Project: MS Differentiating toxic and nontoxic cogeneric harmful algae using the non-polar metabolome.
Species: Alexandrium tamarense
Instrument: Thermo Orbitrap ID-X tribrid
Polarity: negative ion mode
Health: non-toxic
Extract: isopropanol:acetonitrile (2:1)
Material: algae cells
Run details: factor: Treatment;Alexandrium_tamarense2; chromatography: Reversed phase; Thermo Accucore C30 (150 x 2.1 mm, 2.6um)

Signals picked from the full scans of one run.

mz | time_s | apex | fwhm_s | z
1093.718 | 410 | 1.6e5 | 3 | 1
833.761 | 410 | 1.6e5 | 3 | 1
903.839 | 410 | 1.4e5 | 11 | -
775.755 | 411 | 4.1e5 | 8 | 1
845.797 | 411 | 3.8e5 | 10 | 1
711.559 | 411 | 3.3e5 | 3 | 1
787.755 | 411 | 3.2e5 | 8 | 1
593.587 | 411 | 2.0e5 | 8 | -
805.657 | 411 | 1.9e5 | 3 | -
661.614 | 411 | 1.7e5 | 10 | -
703.697 | 411 | 1.4e5 | 8 | 1
509.495 | 411 | 1.4e5 | 13 | -
675.629 | 411 | 1.4e5 | 5 | -
765.619 | 411 | 5.0e5 | 3 | 1
1183.768 | 411 | 4.3e5 | 3 | 1
1011.571 | 411 | 4.0e5 | 2 | 1
789.771 | 411 | 3.5e5 | 6 | 1
719.720 | 411 | 1.9e5 | 9 | -
1617.404 | 411 | 1.8e5 | 3 | 1
481.463 | 411 | 1.6e5 | 8 | -
173.436 | 411 | 1.6e5 | 9 | -
859.813 | 411 | 1.4e5 | 11 | -
1171.732 | 412 | 5.9e5 | 4 | 1
607.578 | 412 | 5.6e5 | 4 | 1
1177.794 | 412 | 3.2e5 | 3 | 1
1196.841 | 412 | 2.1e5 | 3 | 1
817.766 | 412 | 2.1e5 | 11 | 1
917.652 | 412 | 2.1e5 | 3 | 1
1107.747 | 412 | 1.7e5 | 3 | -
847.776 | 412 | 1.7e5 | 11 | -
1335.879 | 413 | 3.4e5 | 4 | 1
926.723 | 413 | 2.5e5 | 4 | 1
1222.857 | 413 | 5.7e5 | 4 | 1
1128.781 | 413 | 4.8e5 | 3 | -
1079.777 | 413 | 3.5e5 | 3 | 1
879.709 | 414 | 6.5e5 | 6 | 1
1077.762 | 414 | 4.6e5 | 4 | 1
1071.701 | 414 | 2.0e5 | 3 | 1
905.725 | 414 | 4.5e5 | 5 | 1
805.693 | 414 | 2.8e5 | 4 | 1
960.702 | 414 | 2.1e5 | 7 | 1
1029.728 | 415 | 2.9e5 | 4 | 1
405.071 | 415 | 1.5e5 | 12 | -
915.731 | 415 | 1.5e5 | 3 | 1
1210.857 | 415 | 3.3e5 | 3 | 1
1205.825 | 416 | 5.0e5 | 3 | 1
1031.744 | 416 | 4.2e5 | 3 | 1
761.739 | 416 | 3.4e5 | 12 | 1
859.751 | 416 | 1.8e5 | 4 | 1
1052.791 | 416 | 1.5e5 | 8 | 1
158.975 | 416 | 8.1e5 | 4 | -
894.370 | 416 | 7.8e5 | 4 | 1
1236.873 | 416 | 6.4e5 | 3 | 1
959.699 | 416 | 3.2e5 | 6 | -
1222.909 | 416 | 2.1e5 | 3 | 1
1692.426 | 416 | 1.5e5 | 4 | 1
885.767 | 417 | 1.8e5 | 4 | 1
1409.895 | 417 | 1.7e5 | 4 | 1
1080.822 | 418 | 2.1e5 | 4 | 1
985.714 | 419 | 4.7e5 | 6 | 1
248.961 | 419 | 1.9e5 | 4 | -
1061.755 | 419 | 1.5e5 | 3 | 1
1262.940 | 420 | 2.0e5 | 4 | 1
1014.775 | 420 | 1.9e5 | 6 | 1
1003.746 | 420 | 1.4e5 | 3 | 1
1040.791 | 420 | 8.3e5 | 3 | 1
1537.900 | 420 | 5.7e5 | 3 | 1
1036.783 | 420 | 1.7e5 | 3 | -
833.797 | 420 | 1.5e5 | 13 | 1
944.735 | 421 | 3.2e5 | 4 | 1
889.714 | 421 | 2.2e5 | 3 | 1
731.729 | 421 | 2.5e5 | 13 | 1
665.620 | 421 | 1.4e5 | 4 | -
1121.750 | 422 | 4.8e5 | 4 | 1
1094.838 | 422 | 2.7e5 | 4 | 1
945.683 | 423 | 3.6e5 | 4 | 1
1034.789 | 423 | 2.2e5 | 8 | 1
748.403 | 423 | 1.9e5 | 3 | 1
1185.784 | 423 | 3.7e5 | 3 | 1
1147.765 | 423 | 1.9e5 | 4 | 1
831.709 | 423 | 1.9e5 | 4 | 1
721.647 | 423 | 1.4e5 | 4 | 1
924.731 | 424 | 2.0e5 | 3 | 1
1131.776 | 424 | 1.7e5 | 3 | 1
1028.791 | 424 | 6.0e5 | 4 | 1
1231.840 | 424 | 2.8e5 | 3 | 1
1105.794 | 424 | 2.6e5 | 3 | 1
1273.812 | 424 | 2.1e5 | 4 | 1
1011.730 | 424 | 1.4e5 | 8 | -
1111.768 | 425 | 2.4e5 | 3 | 1
829.802 | 425 | 1.8e5 | 8 | -
605.587 | 425 | 1.6e5 | 9 | -
1099.732 | 425 | 1.5e5 | 3 | 1
1108.854 | 426 | 1.5e5 | 3 | -
958.751 | 426 | 1.6e5 | 5 | 1
817.802 | 427 | 2.2e5 | 9 | 1
847.813 | 427 | 1.4e5 | 11 | -
712.578 | 428 | 2.9e5 | 4 | -
926.746 | 428 | 2.7e5 | 4 | 1
933.756 | 428 | 7.0e5 | 4 | 1
789.771 | 428 | 5.7e5 | 8 | 1
609.594 | 428 | 4.4e5 | 4 | 1
293.176 | 428 | 4.0e5 | 54 | -
887.783 | 428 | 2.4e5 | 4 | 1
957.725 | 428 | 2.3e5 | 4 | 1
887.844 | 428 | 2.2e5 | 9 | 1
881.724 | 429 | 2.1e5 | 4 | 1
803.786 | 429 | 1.8e5 | 12 | 1
805.766 | 429 | 1.7e5 | 9 | 1
913.798 | 429 | 1.6e5 | 4 | 1
759.760 | 429 | 8.3e5 | 8 | 1
1162.826 | 429 | 1.9e5 | 4 | 1
944.736 | 429 | 1.7e5 | 4 | 1
1060.768 | 430 | 4.0e5 | 3 | 1
1148.810 | 430 | 2.7e5 | 4 | 1
1037.780 | 430 | 1.5e5 | 4 | 1
1565.931 | 431 | 4.1e5 | 4 | 1
1108.853 | 433 | 3.1e5 | 4 | 1
922.402 | 434 | 7.0e5 | 4 | 1
158.975 | 434 | 4.9e5 | 5 | -
1465.900 | 434 | 2.3e5 | 4 | 1
928.762 | 436 | 1.5e5 | 4 | 1
1386.943 | 436 | 2.4e5 | 8 | 1
1624.150 | 437 | 4.1e5 | 4 | 1
1056.822 | 437 | 2.0e5 | 4 | 1
780.672 | 437 | 1.8e5 | 4 | 1
1082.838 | 438 | 4.6e5 | 8 | 1
749.678 | 438 | 4.5e5 | 4 | 1
1113.783 | 438 | 2.9e5 | 3 | 1
978.777 | 438 | 2.1e5 | 3 | 1
1162.826 | 438 | 1.7e5 | 4 | 1
878.746 | 441 | 2.2e5 | 3 | 1
831.818 | 441 | 2.1e5 | 8 | 1
841.637 | 441 | 2.0e5 | 4 | 1
773.776 | 441 | 1.5e5 | 14 | -
1097.857 | 442 | 1.9e5 | 4 | 1
248.961 | 444 | 3.6e5 | 15 | -
1011.773 | 444 | 1.7e5 | 4 | 1
1523.054 | 444 | 1.7e5 | 4 | 1
859.667 | 444 | 1.4e5 | 4 | 1
873.683 | 445 | 2.0e5 | 4 | 1
1108.854 | 447 | 2.2e5 | 5 | 1
1569.980 | 448 | 1.4e5 | 5 | 1
1453.932 | 449 | 3.8e5 | 4 | 1
801.807 | 449 | 3.2e5 | 11 | 1
1588.085 | 449 | 2.1e5 | 4 | 1
231.932 | 449 | 1.5e5 | 7 | -
1411.960 | 450 | 5.4e5 | 3 | 1
904.762 | 450 | 1.5e5 | 4 | 1
1635.168 | 451 | 2.2e5 | 4 | 1
880.741 | 452 | 4.2e5 | 3 | 1
950.433 | 453 | 2.7e5 | 4 | 1
1488.054 | 453 | 2.4e5 | 4 | 1
158.975 | 453 | 2.3e5 | 6 | -
1514.070 | 454 | 2.6e5 | 4 | 1
1477.145 | 457 | 2.7e5 | 5 | 1
906.778 | 458 | 2.4e5 | 3 | 1
1503.161 | 458 | 1.6e5 | 3 | 1
1540.085 | 460 | 1.9e5 | 4 | 1
1502.070 | 460 | 1.7e5 | 4 | 1
1782.135 | 460 | 1.4e5 | 4 | 1
1481.962 | 462 | 1.8e5 | 3 | 1
1439.991 | 463 | 4.2e5 | 3 | 1
1616.116 | 463 | 2.5e5 | 4 | 1
1019.845 | 463 | 2.1e5 | 5 | 1
995.736 | 465 | 1.6e5 | 3 | 1
1516.086 | 468 | 8.5e5 | 4 | 1
1542.101 | 468 | 1.4e5 | 6 | 1
1530.100 | 475 | 1.9e5 | 4 | 1
1519.193 | 477 | 1.9e5 | 5 | 1
747.609 | 477 | 2.5e5 | 3 | -
748.616 | 478 | 2.1e5 | 4 | 1
1644.170 | 483 | 3.3e5 | 4 | 1
1545.120 | 484 | 2.0e5 | 6 | 1
473.005 | 487 | 1.4e5 | 168 | -
384.935 | 492 | 2.1e5 | 11 | -
452.923 | 493 | 1.8e5 | 8 | -
299.099 | 496 | 5.7e5 | 96 | -
257.052 | 497 | 1.8e5 | 6 | -
345.104 | 498 | 2.7e5 | 96 | -
1359.083 | 501 | 1.7e5 | 4 | 1
1333.067 | 502 | 1.4e5 | 4 | 1
158.975 | 502 | 1.9e5 | 8 | -
520.911 | 504 | 2.0e5 | 6 | -
437.023 | 504 | 1.5e5 | 160 | -
1373.099 | 507 | 1.5e5 | 4 | 1
844.595 | 513 | 1.5e5 | 7 | -
308.998 | 515 | 1.6e5 | 107 | -
520.911 | 516 | 2.3e5 | 6 | -
588.897 | 517 | 1.5e5 | 5 | -
341.004 | 523 | 1.8e5 | 107 | -
588.897 | 526 | 1.4e5 | 8 | -
384.935 | 526 | 4.1e5 | 20 | -
520.911 | 526 | 2.2e5 | 8 | -
452.923 | 528 | 4.2e5 | 11 | 1
316.948 | 529 | 4.5e5 | 62 | -
180.973 | 534 | 3.0e5 | 23 | -
291.008 | 534 | 1.7e5 | 173 | -
985.808 | 538 | 1.5e5 | 6 | 1
259.002 | 541 | 1.5e5 | 109 | -
452.923 | 541 | 4.6e5 | 21 | -
588.897 | 542 | 2.7e5 | 7 | -
442.894 | 542 | 1.7e5 | 9 | -
1061.909 | 543 | 1.5e5 | 4 | 1
520.911 | 544 | 3.1e5 | 18 | -
455.014 | 545 | 1.6e5 | 164 | -
323.013 | 547 | 1.6e5 | 106 | -
387.026 | 548 | 1.4e5 | 106 | -
158.975 | 551 | 1.8e5 | 21 | -
306.919 | 553 | 1.4e5 | 20 | -
433.012 | 565 | 1.4e5 | 32 | -
423.007 | 577 | 1.7e5 | 161 | -
469.030 | 578 | 1.6e5 | 170 | -
250.995 | 580 | 1.6e5 | 48 | -
391.001 | 580 | 1.7e5 | 165 | -
551.037 | 588 | 1.5e5 | 4 | -
505.011 | 590 | 1.4e5 | 170 | -
537.018 | 590 | 1.4e5 | 146 | -
358.994 | 590 | 1.4e5 | 37 | -
593.082 | 591 | 2.1e5 | 37 | 1
355.019 | 593 | 1.7e5 | 26 | -
487.020 | 593 | 1.5e5 | 165 | -
551.037 | 593 | 1.7e5 | 5 | 1
373.010 | 594 | 2.2e5 | 173 | -
204.989 | 594 | 1.5e5 | 42 | -
569.022 | 596 | 1.4e5 | 144 | -
583.038 | 602 | 1.5e5 | 16 | -
636.827 | 656 | 1.5e5 | 75 | -
306.919 | 668 | 1.6e5 | 96 | -
442.894 | 673 | 3.0e5 | 100 | -
646.856 | 687 | 3.6e5 | 83 | -
374.906 | 688 | 1.9e5 | 88 | -
704.815 | 690 | 1.4e5 | 81 | -
772.802 | 695 | 1.4e5 | 70 | -
578.868 | 696 | 3.5e5 | 88 | -
714.844 | 696 | 3.4e5 | 83 | 1
510.882 | 697 | 3.5e5 | 97 | -
918.806 | 697 | 2.0e5 | 63 | -
782.831 | 700 | 2.9e5 | 75 | 1
850.819 | 702 | 2.5e5 | 81 | -
986.794 | 702 | 1.8e5 | 8 | -
423.007 | 702 | 1.4e5 | 8 | -
469.030 | 703 | 1.7e5 | 8 | -
860.848 | 704 | 8.3e5 | 8 | -
1064.810 | 704 | 2.6e5 | 7 | -
962.829 | 704 | 2.1e5 | 5 | -
1132.798 | 704 | 1.8e5 | 7 | -
391.001 | 704 | 1.5e5 | 11 | -
690.879 | 705 | 2.3e5 | 7 | -
826.854 | 705 | 1.8e5 | 7 | -
521.915 | 705 | 1.7e5 | 7 | -
1200.785 | 705 | 1.6e5 | 6 | -
367.264 | 705 | 2.3e5 | 2 | -
355.019 | 705 | 2.2e5 | 7 | -
534.366 | 705 | 1.9e5 | 3 | -
405.017 | 705 | 1.8e5 | 7 | -
429.267 | 705 | 1.8e5 | 3 | -
345.104 | 705 | 1.5e5 | 6 | -
844.595 | 706 | 7.6e5 | 2 | 1
983.539 | 706 | 7.5e5 | 2 | 1
1011.571 | 706 | 6.5e5 | 2 | -
634.505 | 706 | 4.3e5 | 3 | -
813.480 | 706 | 3.5e5 | 2 | 1
299.099 | 706 | 3.1e5 | 6 | -
975.533 | 706 | 2.8e5 | 2 | 1
765.483 | 706 | 2.7e5 | 4 | -
912.582 | 706 | 2.3e5 | 2 | -
928.835 | 706 | 6.5e5 | 8 | -
996.823 | 706 | 5.4e5 | 7 | -
180.973 | 706 | 2.9e5 | 10 | -
758.866 | 706 | 2.6e5 | 7 | -
589.901 | 706 | 2.0e5 | 8 | 1
861.851 | 706 | 1.9e5 | 8 | -
1030.817 | 706 | 1.8e5 | 5 | -
894.842 | 706 | 1.7e5 | 7 | -
725.876 | 707 | 1.4e5 | 8 | -
158.975 | 712 | 7.7e5 | 9 | 1
